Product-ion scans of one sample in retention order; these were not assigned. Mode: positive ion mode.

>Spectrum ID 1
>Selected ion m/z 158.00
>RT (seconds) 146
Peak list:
78.998:14
97.008:48
106.992:29
125.003:100
139.018:5

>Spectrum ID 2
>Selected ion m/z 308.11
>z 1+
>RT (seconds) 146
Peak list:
66.049:9
66.053:6
86.097:26
151.039:11
179.034:25
194.045:12
195.029:52
196.060:42
208.060:16
224.055:8
252.050:78
262.107:31
280.118:40
308.113:100

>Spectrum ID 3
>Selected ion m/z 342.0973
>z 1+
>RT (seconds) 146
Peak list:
79.055:5
103.055:14
120.081:23
139.039:5
194.045:5
195.029:25
222.091:5
268.097:6
296.092:100
314.103:9
342.097:42

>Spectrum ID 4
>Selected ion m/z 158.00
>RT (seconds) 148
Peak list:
78.998:14
97.008:49
106.992:27
125.003:100
139.018:4

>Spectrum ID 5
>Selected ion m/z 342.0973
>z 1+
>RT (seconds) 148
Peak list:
67.005:5
79.055:4
103.055:14
120.081:25
194.045:5
195.029:23
268.097:4
296.092:100
314.103:9
342.097:38

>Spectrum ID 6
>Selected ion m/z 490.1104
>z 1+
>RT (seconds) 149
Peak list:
104.983:31
106.066:7
107.050:6
119.049:6
122.010:9
122.029:5
132.045:10
134.061:21
145.028:85
160.039:19
162.054:7
168.015:100
210.163:4
259.039:5
278.081:24
323.102:86
324.111:6
490.109:43

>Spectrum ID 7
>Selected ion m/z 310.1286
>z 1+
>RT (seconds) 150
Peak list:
69.071:9
179.034:19
196.060:14
208.060:21
264.123:100
310.128:22

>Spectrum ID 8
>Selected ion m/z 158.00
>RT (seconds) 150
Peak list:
78.998:15
97.008:48
106.992:27
125.003:100
139.018:4

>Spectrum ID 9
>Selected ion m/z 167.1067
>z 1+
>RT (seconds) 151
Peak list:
79.055:12
81.071:20
84.960:18
91.055:7
93.070:38
95.086:8
102.971:5
105.070:8
107.086:4
109.065:7
121.065:10
121.101:100
123.117:12
125.060:8
139.112:12
149.023:6
149.096:19
167.107:20

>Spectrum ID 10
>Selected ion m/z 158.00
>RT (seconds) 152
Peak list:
78.998:13
97.008:46
106.992:27
125.003:100
139.018:4

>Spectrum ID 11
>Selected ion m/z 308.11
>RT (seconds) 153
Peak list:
86.097:22
138.055:4
150.055:5
151.039:25
178.050:16
179.034:33
194.045:10
195.029:31
196.061:33
206.045:25
234.113:5
252.050:66
262.107:100
280.118:17
308.113:76

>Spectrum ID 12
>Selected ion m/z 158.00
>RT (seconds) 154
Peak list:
78.998:16
97.008:51
106.992:27
125.003:100
139.018:5

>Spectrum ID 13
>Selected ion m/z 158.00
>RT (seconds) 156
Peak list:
78.998:15
97.008:49
106.992:28
125.003:100
139.018:5

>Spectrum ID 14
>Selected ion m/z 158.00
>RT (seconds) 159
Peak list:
78.998:13
97.008:48
106.992:28
125.003:100
139.018:5

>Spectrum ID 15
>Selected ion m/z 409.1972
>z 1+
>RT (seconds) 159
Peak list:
179.034:25
196.061:11
208.060:12
250.107:100
264.123:22
278.102:53
292.118:11
409.198:14

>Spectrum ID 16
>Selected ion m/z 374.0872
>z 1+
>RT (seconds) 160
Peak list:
178.050:12
224.056:9
252.050:10
300.088:4
328.083:7
356.076:100
374.087:13

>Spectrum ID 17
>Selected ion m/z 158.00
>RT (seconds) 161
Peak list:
78.998:14
97.008:50
106.992:28
125.003:100
139.018:5

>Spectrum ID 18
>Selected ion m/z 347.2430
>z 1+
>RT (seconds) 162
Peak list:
67.055:71
69.071:34
71.050:44
79.055:43
81.071:78
85.065:29
91.055:40
93.070:56
95.086:78
105.070:28
109.102:26
119.086:26
121.101:40
135.117:28
267.050:32
275.201:75
293.211:100
311.221:60

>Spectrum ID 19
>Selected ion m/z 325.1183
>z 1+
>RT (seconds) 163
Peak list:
79.055:5
91.055:50
97.040:11
106.066:7
107.050:12
119.049:50
134.060:16
136.076:15
145.029:28
162.055:100
191.081:4
219.076:6
280.097:15
297.126:6
308.091:26
325.119:60

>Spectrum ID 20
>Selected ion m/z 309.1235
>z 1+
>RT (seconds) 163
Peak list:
91.055:72
118.065:100
136.076:7
146.060:6
163.086:25
164.071:7
203.082:7
263.082:5
264.102:17
281.128:14
292.097:27
309.123:5

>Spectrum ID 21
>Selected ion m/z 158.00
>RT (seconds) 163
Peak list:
78.998:15
97.008:48
106.992:28
125.003:100

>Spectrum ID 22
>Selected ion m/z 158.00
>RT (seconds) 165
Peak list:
78.998:15
97.008:49
106.992:30
125.003:100
139.018:5

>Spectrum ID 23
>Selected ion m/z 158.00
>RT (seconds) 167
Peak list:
78.998:15
97.008:48
106.992:28
125.003:100
139.018:5

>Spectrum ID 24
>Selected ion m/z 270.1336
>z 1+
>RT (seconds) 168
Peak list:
58.066:5
97.029:12
105.071:8
119.086:8
126.055:11
128.071:84
147.080:14
154.050:5
172.061:50
175.075:17
177.091:6
206.118:54
208.133:86
224.128:12
234.113:100
252.123:74
270.134:6

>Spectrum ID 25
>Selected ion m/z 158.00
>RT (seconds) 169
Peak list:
78.998:15
97.008:49
106.992:28
125.003:100
139.018:5

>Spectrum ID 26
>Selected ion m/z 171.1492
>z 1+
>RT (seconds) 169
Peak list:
53.940:2
55.055:11
69.071:4
72.045:55
83.086:16
88.953:2
89.072:59
97.008:5
107.086:3
126.955:3
144.966:3
148.019:6
171.149:100

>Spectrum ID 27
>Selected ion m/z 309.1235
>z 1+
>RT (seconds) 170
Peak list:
81.071:4
91.055:100
115.054:4
118.065:74
123.117:11
136.076:5
146.060:7
163.087:21
174.055:6
193.101:6
203.082:5
236.108:4
236.164:5
264.102:17
281.128:6
291.113:4
292.097:62
309.123:10

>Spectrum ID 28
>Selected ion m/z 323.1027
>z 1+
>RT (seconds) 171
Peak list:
89.039:8
91.055:7
106.066:13
107.050:6
118.065:5
119.049:7
132.045:30
134.060:25
145.029:100
160.039:31
162.055:16
188.034:4
189.066:8
278.081:37
306.076:8
323.103:37

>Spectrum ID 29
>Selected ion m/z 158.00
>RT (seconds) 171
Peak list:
78.998:17
97.008:52
106.992:28
125.003:100
139.018:4

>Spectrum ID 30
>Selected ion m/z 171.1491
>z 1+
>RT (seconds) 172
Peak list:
55.055:10
69.071:3
72.045:60
83.086:16
89.072:59
97.008:4
126.956:4
144.966:4
148.018:7
171.149:100

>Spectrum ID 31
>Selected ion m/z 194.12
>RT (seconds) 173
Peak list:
58.066:15
107.050:13
135.044:53
137.060:3
141.970:2
170.973:6
194.118:100

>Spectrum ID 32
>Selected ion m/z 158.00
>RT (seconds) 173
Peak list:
78.998:15
97.008:47
106.992:27
125.003:100
139.018:5

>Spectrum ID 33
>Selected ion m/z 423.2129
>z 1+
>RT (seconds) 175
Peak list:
179.034:30
208.061:40
222.076:13
264.123:100
292.118:57
423.210:23

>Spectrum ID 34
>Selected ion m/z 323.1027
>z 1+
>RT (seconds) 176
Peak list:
89.039:7
91.055:11
106.066:11
107.049:7
109.065:9
119.049:7
132.044:28
134.060:24
137.060:7
145.028:100
160.039:27
162.055:15
187.087:8
189.066:9
278.081:35
295.108:5
306.077:12
323.103:36

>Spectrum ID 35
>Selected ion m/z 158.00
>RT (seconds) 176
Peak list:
78.998:15
97.008:52
106.992:28
125.003:100
139.018:5

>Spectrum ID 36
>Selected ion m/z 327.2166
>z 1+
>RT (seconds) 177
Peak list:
55.055:7
67.055:22
79.055:22
81.071:14
91.055:16
93.071:24
98.985:7
105.070:6
121.102:7
131.085:14
145.101:12
171.117:13
189.127:11
237.164:7
255.175:23
273.185:100
291.196:89
327.216:12

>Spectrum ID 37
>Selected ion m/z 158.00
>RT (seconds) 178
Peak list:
78.998:16
97.008:47
106.992:29
125.003:100
139.018:4

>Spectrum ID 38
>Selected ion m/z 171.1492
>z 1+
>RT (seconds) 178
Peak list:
55.055:9
69.071:5
72.045:53
83.086:14
89.072:57
97.008:5
126.956:5
130.008:3
144.966:3
148.019:7
171.149:100

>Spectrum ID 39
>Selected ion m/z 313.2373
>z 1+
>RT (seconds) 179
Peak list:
67.055:41
79.055:30
81.071:56
91.055:26
93.070:50
95.086:28
105.070:21
107.086:31
109.102:23
119.086:15
121.102:29
131.086:14
133.102:16
149.096:15
241.195:16
259.205:24
277.217:100
295.227:30

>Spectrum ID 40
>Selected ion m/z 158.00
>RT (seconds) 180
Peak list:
78.998:15
97.008:48
106.992:27
125.003:100
139.018:4

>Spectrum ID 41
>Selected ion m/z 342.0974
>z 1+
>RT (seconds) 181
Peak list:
79.055:12
103.055:32
107.049:6
120.081:69
131.049:5
139.039:6
194.045:11
195.029:44
268.097:4
281.068:6
296.092:97
314.103:9
342.097:100

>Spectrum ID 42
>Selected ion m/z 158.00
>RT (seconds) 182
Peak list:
78.998:14
97.008:48
106.992:28
125.003:100
139.018:4

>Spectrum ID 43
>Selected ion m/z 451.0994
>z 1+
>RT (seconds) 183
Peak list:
95.050:6
104.050:5
132.045:5
160.039:6
328.105:14
355.091:4
356.101:15
357.109:4
375.101:47
403.095:100

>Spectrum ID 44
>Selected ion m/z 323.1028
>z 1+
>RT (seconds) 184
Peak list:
89.039:6
91.055:11
104.050:4
106.066:12
107.050:6
118.066:5
119.050:6
132.045:30
134.060:21
145.029:100
160.039:26
162.055:14
189.066:6
278.081:32
288.065:5
292.121:10
306.077:10
323.103:33

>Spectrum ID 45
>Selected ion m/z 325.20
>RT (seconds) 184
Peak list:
55.055:25
67.055:30
79.055:25
81.071:51
83.086:41
91.055:49
93.071:26
105.070:21
109.065:82
133.101:49
135.117:60
137.060:91
175.097:42
209.117:18
271.170:52
289.180:73
307.191:100
325.200:50

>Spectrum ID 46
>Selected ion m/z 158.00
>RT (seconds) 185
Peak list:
78.998:14
97.008:48
106.992:28
125.003:100
139.018:5

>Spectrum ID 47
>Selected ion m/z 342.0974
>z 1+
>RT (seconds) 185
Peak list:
66.014:8
66.018:7
79.055:11
103.055:26
107.050:4
120.081:77
194.045:12
195.029:43
281.067:6
296.092:100
314.103:11
342.097:99

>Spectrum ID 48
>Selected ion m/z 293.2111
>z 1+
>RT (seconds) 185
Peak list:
67.055:47
69.071:36
79.055:35
81.071:77
91.055:37
93.070:35
95.086:31
99.081:19
105.070:36
107.086:21
119.086:20
121.102:19
133.101:27
147.117:19
239.180:19
257.191:18
275.201:100
293.211:94

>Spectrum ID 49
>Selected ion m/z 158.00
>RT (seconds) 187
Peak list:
78.998:15
97.008:48
106.992:27
125.003:100
139.018:5

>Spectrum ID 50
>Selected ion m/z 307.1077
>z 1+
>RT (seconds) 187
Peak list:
79.055:4
91.055:19
106.066:35
118.065:48
134.060:100
145.028:39
251.118:29
262.087:8
279.113:9
290.081:20
307.108:26

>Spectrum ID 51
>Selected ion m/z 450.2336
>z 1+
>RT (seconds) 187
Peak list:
55.055:13
83.050:28
101.060:4
111.045:23
113.060:7
127.076:8
129.055:5
155.070:86
173.081:14
217.107:14
389.181:9
433.207:100
450.234:41

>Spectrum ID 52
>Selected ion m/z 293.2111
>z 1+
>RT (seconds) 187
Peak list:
67.055:56
69.071:29
79.055:44
81.071:62
91.055:46
93.070:48
95.086:29
105.070:40
107.086:23
119.086:26
121.102:32
131.086:21
133.101:28
145.101:22
147.117:21
257.190:23
275.201:90
293.211:100

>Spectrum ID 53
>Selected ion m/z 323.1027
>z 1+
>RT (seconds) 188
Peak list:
66.031:7
89.039:6
91.055:9
106.066:13
107.050:9
118.065:4
119.049:8
132.044:27
134.060:25
145.029:100
160.039:29
162.055:16
189.066:6
278.081:32
295.108:5
300.062:6
306.076:9
323.103:36

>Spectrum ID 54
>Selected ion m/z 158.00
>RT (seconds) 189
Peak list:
78.998:16
97.008:53
106.992:31
125.003:100
139.018:6

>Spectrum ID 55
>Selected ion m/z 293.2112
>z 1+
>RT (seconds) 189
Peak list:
67.055:39
69.071:31
79.055:27
81.071:46
91.055:35
93.070:33
95.086:27
97.066:21
105.070:27
107.086:19
119.086:21
121.102:30
133.101:19
147.117:17
159.117:17
257.190:17
275.201:81
293.211:100

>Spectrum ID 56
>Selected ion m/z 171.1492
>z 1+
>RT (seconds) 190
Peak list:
55.055:10
69.071:4
72.045:59
83.086:15
88.953:3
89.072:54
97.008:5
120.024:3
125.096:2
126.955:4
130.008:4
144.966:3
148.018:8
171.149:100

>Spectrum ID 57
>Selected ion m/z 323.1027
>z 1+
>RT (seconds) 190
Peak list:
89.039:8
91.055:9
106.066:13
107.050:7
119.050:5
132.045:23
134.060:23
145.028:100
160.039:18
162.055:10
189.066:5
278.081:19
288.065:4
306.077:23
306.112:4
323.103:51

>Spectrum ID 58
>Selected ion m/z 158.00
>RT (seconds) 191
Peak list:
78.998:15
97.008:52
106.992:29
125.003:100
139.018:5

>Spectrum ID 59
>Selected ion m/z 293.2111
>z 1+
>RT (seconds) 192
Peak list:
67.008:10
67.055:47
69.071:32
79.055:33
81.071:58
91.055:26
93.070:29
95.086:39
105.070:18
107.086:30
119.086:26
131.085:18
133.101:25
135.117:10
161.132:10
257.190:29
275.201:100
293.211:90

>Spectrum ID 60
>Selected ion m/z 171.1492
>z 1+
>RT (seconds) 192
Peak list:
53.940:3
55.055:11
69.071:4
72.045:54
83.086:15
88.953:3
89.072:57
94.061:2
97.008:5
120.024:3
126.956:3
130.008:4
144.966:3
147.964:3
148.018:8
171.149:100

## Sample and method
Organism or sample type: Epicoccum nigrum
Mass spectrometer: Q Exactive Plus
Preparation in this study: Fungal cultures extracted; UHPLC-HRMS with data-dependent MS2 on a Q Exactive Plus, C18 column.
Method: UHPLC-HRMS ddMS2 C18 Q Exactive Plus
Project: environmental fungi dataset 01
